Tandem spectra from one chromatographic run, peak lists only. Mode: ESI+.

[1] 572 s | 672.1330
- over 50%: 670.4414 669.9344 669.4339 669.1089 563.3764 389.2486 175.1364 117.0947
- 15 to 50%: 668.7731 621.4152 505.3302 496.3300 447.2935 446.2896 438.2924 380.2505 313.2013 233.1781 157.1275 133.0904 115.0802 99.0856

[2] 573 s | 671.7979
- over 50%: 669.9381 669.4372 669.1104 668.7747 668.4394 505.3318 447.2921 175.1369 117.0959
- 15 to 50%: 668.1077 621.4211 563.3796 431.2816 417.2664 409.2709 389.2539 349.1845 331.2122 233.1774 157.1277 133.0893 87.0486

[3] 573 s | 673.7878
- over 50%: 673.7853
- 15 to 50%: 447.2933 117.0954
- up to 15%: 670.4385 639.3978 621.4236 563.3723 505.3297 438.2918 389.2535 380.2494 371.2465 351.2297 331.2153 313.2025 233.1778 175.1358 157.1271 133.0906 115.0805 99.0848 87.0478

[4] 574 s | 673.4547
- over 50%: 673.4502
- 15 to 50%: 117.0949
- up to 15%: 670.4399 669.9377 653.4072 621.4157 581.3535 563.3748 505.3359 482.3217 467.3180 447.2913 438.2891 389.2488 380.2487 349.1863 233.1789 175.1364 157.1247 133.0904 115.0796 99.0853

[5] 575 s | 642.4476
- over 50%: 640.9127 640.4128 639.7654 639.4263 639.1686 563.3764 505.3373 447.2939 389.2537 175.1363 157.1255 117.0954
- 15 to 50%: 640.0959 639.6727 621.4158 551.3441 490.3177 461.2947 313.2026 133.0900 115.0811 99.0849

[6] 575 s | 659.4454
- over 50%: 659.4434
- 15 to 50%: 447.2971 389.2561 117.0951
- up to 15%: 653.4146 621.4172 563.3784 541.3477 505.3374 503.3246 483.3110 438.2915 425.2637 409.2695 396.2428 380.2478 331.2116 313.2024 233.1787 175.1364 157.1257 133.0896

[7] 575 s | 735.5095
- over 50%: 733.0010 732.7440 732.4957 732.1523 117.0952
- 15 to 50%: 733.4867 733.2472 733.1561 732.8210 731.8179 731.4863 711.4436 637.4036 389.2520 361.2209 233.1785 175.1374 157.1276 133.0901 115.0788 99.0850 89.0642

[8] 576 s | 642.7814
- over 50%: 640.9078 640.4146 639.4183 621.4177 563.3754 505.3357 447.2954 175.1369 117.0958
- 15 to 50%: 639.7603 639.1633 609.3859 551.3426 490.3168 461.2850 389.2498 377.2199 233.1795 157.1263 133.0904 115.0800 99.0835

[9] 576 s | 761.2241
- over 50%: 737.5019 679.4626 621.4175 563.3768 554.3740 525.3542 505.3348 496.3323 467.3115 447.2943 438.2908 409.2691 389.2533 380.2479 175.1366 117.0951
- 15 to 50%: 583.3964 525.8550 496.8337 467.8135 438.7936 186.1288

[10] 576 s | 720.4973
- over 50%: 717.8087 717.4751 233.1791 175.1373 157.1276 133.0902 117.0950 87.0480
- 15 to 50%: 718.4754 718.1360 717.9870 717.1284 716.8060 681.4434 667.4293 621.4168 497.3243 439.2789 177.1175 144.0803 99.0843 89.0643

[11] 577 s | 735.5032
- over 50%: 732.9933 732.7432 732.4913 732.1519
- 15 to 50%: 733.4949 733.2480 732.8129 732.2460 731.8104 621.4157 563.3741 505.3284 447.2917 233.1795 175.1381 157.1271 133.0907 117.0948 115.0795 99.0859 87.0483
- up to 15%: 679.4700

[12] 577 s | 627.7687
- over 50%: 625.4040 625.0855 624.7511 624.4095 563.3766 505.3344 447.2931 389.2512 233.1767 175.1363 117.0944
- 15 to 50%: 623.3953 621.4214 593.3904 503.3177 491.3224 439.2756 438.2941 410.2636 391.2354 313.2025 89.0644

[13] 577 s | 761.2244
- over 50%: 737.5011 679.4615 621.4214 563.3782 554.3747 525.3541 505.3366 496.8334 496.3315 467.3105 447.2947 438.2905 409.2702 389.2544 380.2488 175.1365 117.0952
- 15 to 50%: 583.3959 525.8553 467.8130 438.7917 233.1784

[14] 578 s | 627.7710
- over 50%: 625.4190 624.7488 624.4050 621.4190 505.3366 447.2938 389.2533 175.1362 117.0953
- 15 to 50%: 625.0842 623.3985 565.3593 563.3768 468.3019 391.2306 380.2506 371.2427 233.1804 186.1260 177.1178 133.0909 99.0849

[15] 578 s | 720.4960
- over 50%: 717.8075 717.4727 717.1385 175.1379 117.0965 87.0481
- 15 to 50%: 718.4819 718.1418 716.8068 621.4111 563.3740 505.3334 463.2915 447.2982 389.2501 233.1795 177.1158 166.0943 157.1273 133.0897 115.0797 99.0851

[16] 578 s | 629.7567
- over 50%: 629.7582
- 15 to 50%: 626.6761
- up to 15%: 628.1644 627.9136 627.4258 627.1783 626.9247 626.4234 623.3937 621.4175 563.3774 505.3374 468.3019 449.2759 447.2974 439.2822 410.2594 391.2297 389.2535 331.2077 175.1367 117.0943

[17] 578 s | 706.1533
- over 50%: 703.1337 702.7988 175.1357 117.0955
- 15 to 50%: 703.4713 679.4619 621.4173 593.3898 563.3712 505.3344 491.3260 483.3104 447.2876 389.2527 233.1775 184.0767 177.1162 157.1261 133.0901 115.0785 99.0849 87.0494

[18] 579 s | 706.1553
- over 50%: 703.1357 702.8030 505.3298 447.2941 233.1785 175.1379 157.1263 117.0948 99.0846 89.0646 87.0479
- 15 to 50%: 703.7958 703.4675 702.4748 679.4648 621.4147 579.3730 563.3789 389.2500 177.1172 133.0887 115.0795

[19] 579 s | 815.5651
- over 50%: 815.5629
- 15 to 50%: 813.8986 813.5624 813.2281 812.8942
- up to 15%: 795.5470 764.5290 764.1931 737.5046 679.4626 622.4229 621.4191 563.3785 505.3364 447.2938 389.2534 233.1780 186.1279 175.1372 157.1259 157.1084 117.0951

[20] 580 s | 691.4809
- over 50%: 688.7980 688.4644 688.1187 175.1377 133.0904 117.0946
- 15 to 50%: 691.4763 689.4509 689.1179 679.4624 563.3770 505.3350 463.2879 447.2913 446.2879 389.2523 233.1787 177.1171 157.1268 115.0793 99.0838 89.0637

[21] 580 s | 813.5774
- over 50%: 795.5496 737.5043 679.4621 621.4207 563.3776 505.3385 447.2957 389.2531 233.1791 175.1365 157.1257 117.0951
- 15 to 50%: 680.4656 540.3600 506.3403 496.3316 331.2132 186.1278 157.1118 115.0796 99.0849 87.0486

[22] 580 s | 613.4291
- over 50%: 505.3318 447.2941 389.2542 175.1363 117.0948
- 15 to 50%: 611.8889 611.3871 610.4130 610.0740 579.3750 564.3804 563.3798 521.3267 463.2899 448.2980 446.2860 417.2655 409.2707 405.2490 331.2101 313.2028 99.0853

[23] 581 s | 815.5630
- over 50%: 815.5629
- 15 to 50%: 813.8975 813.5624 813.2275 812.8927
- up to 15%: 795.5523 764.5297 737.5020 680.4645 679.4628 621.4213 563.3785 505.3349 447.2939 389.2513 331.2124 233.1784 186.1281 175.1371 157.1252 117.0954 99.0847

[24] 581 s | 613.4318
- over 50%: 611.3946 579.3748 563.3765 505.3369 447.2947 405.2486 389.2500 175.1383 117.0949
- 15 to 50%: 611.8969 521.3303 463.2932 448.3000 438.2920 417.2668 380.2502 371.2431 347.2099 313.2033 233.1800 157.1262 99.0848

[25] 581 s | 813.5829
- over 50%: 737.5038 679.4603 621.4196 563.3777 505.3376 447.2973 389.2531 233.1780 175.1362 117.0955
- 15 to 50%: 795.5421 738.5035 680.4662 622.4219 569.3813 482.3190 331.2116 186.1272 157.1264 157.1080 115.0791 99.0847

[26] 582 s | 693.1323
- over 50%: 693.1309
- 15 to 50%: 690.4722
- up to 15%: 691.4711 690.9733 674.4531 674.2066 621.4164 593.3877 563.3724 505.3310 447.2921 438.2973 433.2742 409.2693 389.2533 233.1798 186.1291 175.1366 157.1261 133.0899 117.0957 87.0477

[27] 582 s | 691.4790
- over 50%: 688.4606 688.1244 157.1263 117.0955
- 15 to 50%: 691.4821 689.4470 687.7889 679.4613 639.3992 621.4211 563.3751 505.3307 476.3005 447.2891 389.2491 233.1781 186.1276 177.1175 175.1359 133.0901 99.0848 87.0493

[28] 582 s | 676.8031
- over 50%: 674.4570 674.2062 673.9559
- 15 to 50%: 674.9589 674.7045 674.1217 673.7823 673.7123 673.4490 447.2941 175.1360 133.0903 117.0951
- up to 15%: 621.4213 563.3799 505.3361 389.2531 380.2494 157.1277 115.0781 99.0843 87.0481

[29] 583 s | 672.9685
- over 50%: 669.4332 505.3346 447.2958 409.2702 175.1371 157.1262 133.0895 117.0956 99.0854
- 15 to 50%: 670.4362 669.9330 665.4469 621.4250 563.3753 496.3354 491.3175 467.3109 419.2644 405.2499 389.2539 233.1774 87.0493

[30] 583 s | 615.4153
- over 50%: 615.4163
- 15 to 50%: 447.2946
- up to 15%: 579.3705 563.3771 533.3516 521.3331 505.3384 475.3056 467.3110 463.2871 446.7893 446.2868 417.2641 405.2473 389.2512 388.2466 351.2272 331.2102 313.1974 175.1371 117.0947 87.0485

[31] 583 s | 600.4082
- over 50%: 600.4047
- up to 15%: 593.3916 564.3875 563.3741 535.3405 505.3352 482.3230 477.3084 453.7961 453.2946 447.2915 424.2761 419.2626 409.2629 389.2513 366.2317 351.2369 331.2113 186.1284 175.1368 117.0941 115.0789

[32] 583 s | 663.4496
- over 50%: 663.4465
- up to 15%: 621.4165 521.3326 505.3338 447.2965 438.2906 433.2783 431.2828 419.2622 409.2677 405.2487 389.2547 233.1766 175.1357 157.1262 133.0904 117.0951 115.0789 99.0847 89.0640 87.0490

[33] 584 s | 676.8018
- over 50%: 674.4558 674.2050 673.9541
- 15 to 50%: 674.9543 674.7056 673.7776 673.7137 673.4482 621.4188 563.3751 505.3344 447.2927 409.2704 389.2520 233.1775 175.1371 133.0900 117.0945
- up to 15%: 674.1139 115.0782 99.0843 89.0638

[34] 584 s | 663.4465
- over 50%: 663.4455
- up to 15%: 621.4191 563.3738 505.3346 496.3318 460.3003 447.2966 446.2896 438.2914 433.2791 432.2682 409.2693 405.2454 389.2508 374.2322 313.2019 175.1361 157.1263 133.0901 117.0954 99.0849 87.0484

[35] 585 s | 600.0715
- over 50%: 600.0704
- up to 15%: 593.3870 563.3774 535.3378 511.3357 505.3313 482.3140 477.3025 447.2976 424.2746 419.2653 409.2717 395.2563 389.2520 380.2475 366.2293 361.2216 331.2094 313.1997 186.1265 175.1352 117.0936

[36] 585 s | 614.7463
- over 50%: 614.7465
- up to 15%: 612.3995 611.8870 611.3884 563.3805 505.3357 475.3060 463.2943 448.3016 447.2935 446.2870 438.2869 405.2490 389.2521 388.2428 380.2470 347.2100 313.2034 186.1281 175.1362 117.0954 89.0644

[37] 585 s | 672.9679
- over 50%: 563.3767 447.2961 389.2517 175.1362 157.1252 117.0945
- 15 to 50%: 669.9383 669.4316 653.4111 621.4169 541.3503 512.3274 505.3331 467.3116 454.2891 438.2884 421.2402 409.2700 363.2004 233.1761 133.0888 115.0795

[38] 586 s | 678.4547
- over 50%: 678.4562
- 15 to 50%: 675.9519 675.4504
- up to 15%: 676.4470 674.9565 653.4034 621.4213 563.3788 505.3349 467.3098 454.2842 447.2952 409.2685 389.2513 363.2013 331.2108 233.1783 175.1370 157.1255 133.0900 117.0952 99.0840

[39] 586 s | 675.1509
- over 50%: 673.4515 673.1097 672.7758
- 15 to 50%: 653.4110 621.4224 563.3796 505.3346 483.3083 467.3093 454.2845 447.2928 438.2905 409.2687 389.2521 380.2473 371.2432 313.2006 233.1771 175.1374 157.1256 133.0904 117.0946

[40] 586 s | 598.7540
- over 50%: 563.3762 505.3387 477.3073 447.2943 389.2568
- 15 to 50%: 593.3906 535.3471 496.3218 482.3192 448.2935 424.2696 419.2650 395.2534 371.2458 366.2352 361.2249 313.1997 255.1619 175.1358 157.1084 147.1039 117.0974

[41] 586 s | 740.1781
- over 50%: 737.4921 737.1588 736.8242 175.1372 117.0940
- 15 to 50%: 738.5100 738.1525 737.8228 736.4878 679.4604 621.4141 609.3859 505.3246 447.2885 438.2911 313.2023 177.1185 157.1263 133.0888 115.0794 99.0847 87.0486

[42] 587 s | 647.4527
- over 50%: 644.4285 563.3769 389.2536 175.1369 117.0951
- 15 to 50%: 645.1054 644.7685 644.1002 623.3987 621.4180 565.3571 549.3629 505.3373 449.2731 447.2941 438.2865 371.2431 361.2226 157.1269 115.0792 99.0850 87.0480

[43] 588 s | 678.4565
- over 50%: 678.4548
- 15 to 50%: 675.9542 675.4525
- up to 15%: 676.4510 674.9588 653.4121 621.4175 563.3784 505.3359 447.2920 425.2659 409.2708 389.2516 367.2210 305.1598 233.1789 175.1372 157.1248 133.0904 117.0945 115.0804 99.0849

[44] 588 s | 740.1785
- over 50%: 737.4940 737.1583 736.8206 736.4834 175.1366 133.0896 117.0955
- 15 to 50%: 738.5075 709.4609 651.4305 563.3763 491.3085 447.2913 418.2575 233.1799 177.1147 157.1257 115.0802 108.0909 99.0844 89.0640 87.0480

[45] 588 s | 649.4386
- over 50%: 649.4392
- up to 15%: 647.4354 646.4279 621.4205 563.3801 505.3356 497.3227 468.3010 449.2741 447.2963 439.2786 438.2896 433.2762 410.2614 409.2688 389.2538 313.2018 233.1778 175.1363 133.0886 117.0944 99.0858

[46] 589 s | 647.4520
- over 50%: 563.3738 505.3366 449.2745 447.2935 389.2517 175.1366 117.0955
- 15 to 50%: 644.4332 644.0978 623.3997 622.4291 621.4192 565.3539 468.3041 410.2623 391.2311 313.2007 233.1784 157.1255 133.0884 115.0786 99.0844

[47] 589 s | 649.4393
- over 50%: 649.4388
- 15 to 50%: 447.2963
- up to 15%: 647.4338 646.4329 621.4140 563.3798 506.3389 505.3378 468.3008 467.3099 439.2819 438.2927 409.2701 391.2341 389.2545 381.2375 380.2481 313.2048 233.1786 175.1372 117.0951 99.0850

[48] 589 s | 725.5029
- over 50%: 722.4858 722.2397 722.1461 721.9891 721.8077 721.7368 175.1366 117.0949 115.0799
- 15 to 50%: 723.4780 723.1438 722.8188 679.4577 651.4216 505.3260 447.2975 233.1764 157.1273 133.0895 99.0836 89.0643 87.0491

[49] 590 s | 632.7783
- over 50%: 630.4283 630.0932 629.7572 629.4192 621.4171 563.3765 521.3326 505.3345 463.2923 447.2962 409.2669 389.2554 175.1372 117.0954 115.0798
- 15 to 50%: 475.3058 417.2699 405.2538 331.2064 313.2011 157.1274 99.0849

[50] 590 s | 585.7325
- over 50%: 585.7298
- up to 15%: 583.8832 583.3857 582.8663 582.3685 563.3796 549.3593 505.3420 491.3122 489.8215 460.8061 447.2999 433.2784 402.2640 400.8425 393.2554 390.2569 389.2524 375.2397 331.2107 313.2040 175.1358

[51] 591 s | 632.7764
- over 50%: 629.7547 621.4194 563.3776 505.3351 463.2897 447.2932 405.2447 389.2539 175.1372 117.0949
- 15 to 50%: 630.0950 533.3541 521.3320 506.3429 504.3260 446.2913 417.2696 388.2458 380.2509 331.2097 99.0854 87.0493

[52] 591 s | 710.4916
- over 50%: 707.8057 707.4717 175.1361 117.0947
- 15 to 50%: 708.4692 708.1413 707.1342 706.9805 706.8011 681.4454 665.4457 563.3766 521.3261 447.2948 388.2489 233.1773 177.1170 157.1270 133.0905 115.0798 99.0841 87.0493

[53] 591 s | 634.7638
- over 50%: 634.7634
- up to 15%: 631.9075 631.6642 631.4019 621.4200 563.3793 533.3533 521.3298 505.3365 504.3269 475.3089 463.2901 447.2939 446.2902 417.2669 409.2710 405.2495 389.2540 388.2464 380.2472 175.1354 117.0954

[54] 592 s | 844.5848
- over 50%: 844.5849
- up to 15%: 842.9166 842.5834 842.2512 841.9174 841.5870 795.5455 737.5053 679.4637 621.4202 563.3813 505.3384 447.2939 389.2555 233.1808 215.1497 186.1284 175.1363 157.1260 157.1088 117.0955 99.0846

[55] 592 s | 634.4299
- over 50%: 634.4293
- up to 15%: 631.6674 631.4048 621.4195 579.3746 564.3824 563.3810 505.3385 504.3302 475.3090 463.2891 447.2963 446.2898 417.2668 409.2697 405.2484 389.2534 371.2434 347.2077 331.2102 175.1362 117.0949

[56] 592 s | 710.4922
- over 50%: 710.4824 708.1410 707.8082 707.4723 707.1370 505.3358 447.2932 175.1371 117.0951
- 15 to 50%: 708.4687 706.8053 679.4585 621.4153 563.3744 389.2462 233.1784 157.1259 133.0899 115.0787 99.0853 89.0643 87.0488

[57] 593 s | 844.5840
- over 50%: 844.5855
- up to 15%: 842.5847 842.2527 841.9214 841.5818 795.5457 738.5097 737.5026 679.4644 622.4250 621.4202 563.3793 505.3370 447.2953 389.2518 233.1781 215.1498 186.1283 175.1365 157.1260 157.1083 117.0952

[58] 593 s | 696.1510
- over 50%: 693.4631 693.1301 692.7948 233.1783 175.1371 117.0948
- 15 to 50%: 693.8000 692.4630 679.4589 621.4215 563.3770 505.3336 447.2926 419.2633 395.2554 389.2522 361.2216 186.1269 177.1161 157.1276 133.0900 99.0850

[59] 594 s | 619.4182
- over 50%: 619.4188
- up to 15%: 615.9196 593.3868 563.3747 535.3450 511.3401 505.3346 477.3038 453.2979 447.2939 438.2890 424.2739 419.2633 409.2693 395.2516 389.2540 380.2474 371.2437 361.2196 233.1779 175.1370 117.0949

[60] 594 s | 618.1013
- over 50%: 615.6690 615.4161 505.3400 447.2955 419.2651 389.2516 117.0945
- 15 to 50%: 616.1715 615.9156 615.0772 593.3887 563.3754 535.3452 511.3380 477.3025 433.2787 424.2740 395.2514 361.2233 313.2017 175.1362 115.0786

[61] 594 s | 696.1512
- over 50%: 693.1309 692.7963 679.4554 505.3364 447.2939 389.2518 175.1372 157.1266 117.0950 99.0843
- 15 to 50%: 693.8004 693.4630 692.4600 621.4253 595.3690 563.3799 409.2667 233.1776 177.1161 133.0892 115.0792 87.0486

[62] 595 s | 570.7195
- over 50%: 570.7204
- up to 15%: 564.3834 563.3799 526.3541 506.3406 505.3382 496.3412 447.2963 429.2942 390.8552 389.2516 380.2508 371.2441 351.2260 331.2091 322.2064 313.1999 300.3019 282.2773 233.1769 157.1087 117.0946

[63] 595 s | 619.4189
- over 50%: 619.4182
- up to 15%: 593.3868 563.3759 535.3483 505.3352 482.3216 477.3070 453.2932 448.2974 447.2947 438.2906 424.2731 419.2612 395.2534 389.2543 380.2524 371.2445 361.2227 331.2124 313.1999 175.1362 117.0953

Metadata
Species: Mus musculus
MS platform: impact
Study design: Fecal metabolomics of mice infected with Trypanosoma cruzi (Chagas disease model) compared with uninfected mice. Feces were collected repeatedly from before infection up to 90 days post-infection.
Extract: 50% methanol
Health: Chagas disease (infected)
Method: LC-MS C18 positive ESI, maXis Impact
Time: day 21 post-infection
Latitude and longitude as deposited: 32.84 N, 117.26 W
Infection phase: post
Treatment: Trypanosoma cruzi infection (CL+Luc)
Material: feces
